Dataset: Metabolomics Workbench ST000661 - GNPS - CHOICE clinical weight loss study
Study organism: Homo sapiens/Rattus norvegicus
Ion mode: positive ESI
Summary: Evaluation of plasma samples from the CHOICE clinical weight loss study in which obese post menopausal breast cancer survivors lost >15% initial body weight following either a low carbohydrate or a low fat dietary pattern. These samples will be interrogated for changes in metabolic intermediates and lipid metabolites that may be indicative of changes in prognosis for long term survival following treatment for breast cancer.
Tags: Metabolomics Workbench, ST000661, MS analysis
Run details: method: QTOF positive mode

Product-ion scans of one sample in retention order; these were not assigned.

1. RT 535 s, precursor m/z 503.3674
big peaks (30-100%): 503.3690
mid-size peaks (5-30%): 281.0497, 341.0247, 415.0356, 485.3623
small peaks (0-5%): 73.0491, 299.0738, 326.9677, 485.3519

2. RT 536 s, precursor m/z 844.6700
big peaks (30-100%): 195.0364, 844.6769
mid-size peaks (5-30%): 116.9691, 184.0741, 547.4696, 599.4998
small peaks (0-5%): 545.4476, 549.4898, 571.4786, 573.4902, 601.5143, 632.6337, 632.6603, 827.7106

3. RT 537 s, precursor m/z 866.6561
big peaks (30-100%): 672.6246, 866.6577
mid-size peaks (5-30%): 217.0180

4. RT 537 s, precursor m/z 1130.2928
big peaks (30-100%): 1130.2939
mid-size peaks (5-30%): 355.0697, 371.1002, 429.0885, 445.1178
small peaks (0-5%): 267.0006, 281.0512, 297.0812, 341.0189, 415.0398, 503.1097, 519.1390, 593.1611

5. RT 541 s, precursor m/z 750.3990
big peaks (30-100%): 709.3802
mid-size peaks (5-30%): 397.3838
small peaks (0-5%): 715.6118

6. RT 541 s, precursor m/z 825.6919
big peaks (30-100%): 825.6920
mid-size peaks (5-30%): 551.5079, 552.5032
small peaks (0-5%): 184.0746, 526.4119, 541.4593, 547.4700, 549.4954, 549.5209, 559.4692, 580.5371, 597.4879, 765.6351

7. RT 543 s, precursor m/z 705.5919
big peaks (30-100%): 705.5848
mid-size peaks (5-30%): 59.0655, 264.2683, 579.3531
small peaks (0-5%): 184.0783, 435.2473

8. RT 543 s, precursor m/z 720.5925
big peaks (30-100%): 369.3522, 720.5832
mid-size peaks (5-30%): 184.0711, 287.2723, 335.2204, 579.5318, 605.5497, 685.5519, 685.5914, 703.5691
small peaks (0-5%): 147.1216, 161.1355, 215.1762, 299.2095, 317.2127, 369.3854, 685.6071, 703.5483, 703.6057

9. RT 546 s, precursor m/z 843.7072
big peaks (30-100%): 843.7089
mid-size peaks (5-30%): 184.0737, 277.2175, 549.4833, 561.4572, 587.4708, 589.4829, 615.4981, 825.5805
small peaks (0-5%): 161.1316, 179.1457, 185.0793, 195.0355, 275.2009, 313.2694, 539.5186, 551.4974, 565.5291, 589.5082, 702.6815, 826.6819, 841.0283

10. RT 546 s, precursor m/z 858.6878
big peaks (30-100%): 184.0736, 195.0365, 551.5083, 858.6871
mid-size peaks (5-30%): 549.4814, 561.4893, 575.4995, 577.5253, 602.5172, 718.4572, 728.4836, 730.4530, 758.4950, 763.5016, 770.5007, 793.5484, 799.5146, 823.5822, 824.5612, 840.5599, 855.8239, 855.8726

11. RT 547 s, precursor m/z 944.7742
big peaks (30-100%): 919.7328
mid-size peaks (5-30%): 107.1055, 343.2254, 600.5103, 631.5064, 637.4740, 640.5192, 688.4857, 909.7371, 927.7697, 941.7084

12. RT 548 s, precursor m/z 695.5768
big peaks (30-100%): 695.5820
mid-size peaks (5-30%): 327.2496, 369.3519, 580.5386
small peaks (0-5%): 135.1184, 151.1476, 161.1324, 173.1346, 175.1470, 189.1649, 215.1784, 219.2099, 241.2024, 243.2079, 259.2412, 287.2717, 309.2427, 327.2307, 367.3406, 408.2687, 578.6999, 693.3978

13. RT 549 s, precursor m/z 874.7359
big peaks (30-100%): 575.5029, 577.5175, 601.5179
mid-size peaks (5-30%): 576.5051, 603.5337, 857.7567
small peaks (0-5%): 184.0736, 263.2367, 600.5067

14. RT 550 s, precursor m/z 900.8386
big peaks (30-100%): 601.5177, 603.5316
mid-size peaks (5-30%): 599.5037, 602.5191, 883.7686
small peaks (0-5%): 263.2368, 600.5038, 865.7560

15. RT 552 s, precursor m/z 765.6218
big peaks (30-100%): 369.3496, 370.3601, 580.5392
mid-size peaks (5-30%): 142.1602, 341.1827, 468.4168, 491.4072, 492.3654, 492.4056, 570.5229, 571.5227, 571.5449, 576.5029, 604.5321, 604.5529, 705.4920, 705.5599
small peaks (0-5%): 215.1809, 257.2329, 467.3728, 520.4432, 548.4775

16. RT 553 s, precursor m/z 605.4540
big peaks (30-100%): 217.0186, 411.0499
mid-size peaks (5-30%): 223.0530, 257.1911, 267.1986, 271.2165, 279.1203, 293.2100, 335.1863, 369.0488, 477.3675, 569.4240
small peaks (0-5%): 233.1411, 293.2239

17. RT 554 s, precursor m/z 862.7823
big peaks (30-100%): 563.4691, 575.5010, 589.4851
mid-size peaks (5-30%): 184.0716, 279.2325, 547.4772, 549.4891, 561.4893, 563.5060, 565.4803, 565.5154, 577.5212, 591.4926, 591.5155, 603.5391, 606.5092, 617.5151, 802.5565, 803.4739, 844.5313, 844.7226, 845.7279

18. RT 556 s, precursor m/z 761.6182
big peaks (30-100%): 59.0657, 184.0712, 431.2794, 701.5595, 743.6252
mid-size peaks (5-30%): 178.9995, 431.3077, 449.3048, 473.3397, 683.5555, 701.6716, 719.5667
small peaks (0-5%): 180.9850, 185.0727, 219.1776, 313.2802, 461.2916

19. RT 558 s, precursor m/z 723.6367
big peaks (30-100%): 663.4483, 723.6302
mid-size peaks (5-30%): 59.0635, 309.0449, 384.3566, 551.3358, 591.3749, 607.3844, 607.4144, 625.5160, 641.5141, 688.6368, 721.3074
small peaks (0-5%): 59.0689, 385.3750, 495.2567, 706.5178

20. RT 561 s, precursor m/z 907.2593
big peaks (30-100%): 907.2589
mid-size peaks (5-30%): 355.0713, 356.0711, 429.0894, 430.0911
small peaks (0-5%): 221.0867, 268.0015, 281.0499, 282.0574, 295.1045, 341.0190, 342.0245, 415.0367, 503.1006, 504.1130, 577.5223, 604.5426, 606.5645, 607.5447, 652.1216, 890.2374, 903.9102

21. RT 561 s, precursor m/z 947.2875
big peaks (30-100%): 947.2850
mid-size peaks (5-30%): 599.5102, 753.2148, 944.3185
small peaks (0-5%): 59.0623, 59.0707, 843.0567

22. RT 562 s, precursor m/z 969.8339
big peaks (30-100%): 969.8342
mid-size peaks (5-30%): 184.0741
small peaks (0-5%): 685.5643, 966.6965, 966.7810

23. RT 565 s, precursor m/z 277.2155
big peaks (30-100%): 135.1187, 217.0186
mid-size peaks (5-30%): 79.0566, 81.0342, 91.0610, 107.0923, 157.0156
small peaks (0-5%): 93.0743

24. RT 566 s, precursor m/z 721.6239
big peaks (30-100%): 721.6247
mid-size peaks (5-30%): 59.0640
small peaks (0-5%): 317.2084, 369.3466, 381.3531, 451.2224, 580.5325, 606.5658

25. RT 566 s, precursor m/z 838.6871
big peaks (30-100%): 838.6863
mid-size peaks (5-30%): 184.0730, 491.4080, 517.4219, 565.4850, 761.5035, 773.5323, 791.5488
small peaks (0-5%): 523.4644, 541.4348, 551.5051, 565.5194, 599.5010, 623.5101, 649.5182, 773.5605, 778.6021, 779.6223, 791.5762, 803.5797, 804.5569, 821.6599

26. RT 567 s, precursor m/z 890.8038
big peaks (30-100%): 462.3931, 575.5033, 577.5137, 591.4976, 593.5159, 617.5099, 873.7417
mid-size peaks (5-30%): 277.2160, 444.3798, 445.3700, 578.5208, 579.5240, 590.4917, 592.4986, 601.5240, 603.5325, 616.4997, 619.5303, 855.7549, 872.7478, 879.7408, 887.9490

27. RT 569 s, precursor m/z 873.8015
big peaks (30-100%): 575.5018, 576.5045, 600.5020, 856.7463
mid-size peaks (5-30%): 573.4842, 574.4899, 577.5151, 599.5002, 601.5151, 602.5198, 617.5092
small peaks (0-5%): 263.2372, 578.5204, 591.4928, 838.7388, 855.7416, 870.9979

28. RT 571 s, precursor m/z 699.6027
big peaks (30-100%): 397.3823, 579.5342, 601.5123, 699.6122
mid-size peaks (5-30%): 303.2390, 677.4774
small peaks (0-5%): 123.1167, 149.1273, 175.1510, 203.1788, 249.1417, 287.2783, 361.2267, 383.2932, 395.3592, 601.5454, 697.2722, 697.2879

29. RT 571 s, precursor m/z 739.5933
big peaks (30-100%): 466.3989, 578.5242, 739.5946
mid-size peaks (5-30%): 343.2251, 439.3795, 440.3797, 465.3935, 494.4302, 522.4630, 524.4747, 550.4871, 552.5115, 577.5147
small peaks (0-5%): 325.2184, 437.3669, 438.3667, 467.4108, 468.4143, 493.4254, 494.4465, 549.4979, 606.5619

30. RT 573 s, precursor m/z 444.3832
big peaks (30-100%): 444.3823
mid-size peaks (5-30%): 151.0786, 166.0874, 185.1218, 203.1047
small peaks (0-5%): 120.1051, 178.0868, 203.1550, 343.1331, 427.3844
